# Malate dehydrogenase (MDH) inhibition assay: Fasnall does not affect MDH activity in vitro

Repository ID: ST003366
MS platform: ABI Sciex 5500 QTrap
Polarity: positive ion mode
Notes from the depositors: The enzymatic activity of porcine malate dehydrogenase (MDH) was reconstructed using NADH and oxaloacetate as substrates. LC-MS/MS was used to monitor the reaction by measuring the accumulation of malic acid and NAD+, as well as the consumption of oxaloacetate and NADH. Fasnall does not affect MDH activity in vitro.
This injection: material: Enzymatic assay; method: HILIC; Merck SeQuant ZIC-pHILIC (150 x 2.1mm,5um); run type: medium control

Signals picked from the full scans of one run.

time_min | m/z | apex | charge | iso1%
3.59 | 86.096 | 6.1e3 | - | -
3.84 | 69.070 | 9.9e2 | - | -
4.38 | 456.800 | 1.2e4 | - | -
4.44 | 86.096 | 7.6e6 | - | -
4.44 | 69.070 | 7.0e6 | - | -
5.03 | 456.800 | 2.7e2 | - | -
6.21 | 122.027 | 1.3e5 | - | -
6.42 | 90.055 | 1.0e6 | - | -
6.97 | 76.039 | 7.3e5 | - | -
10.52 | 60.080 | 3.4e6 | - | -
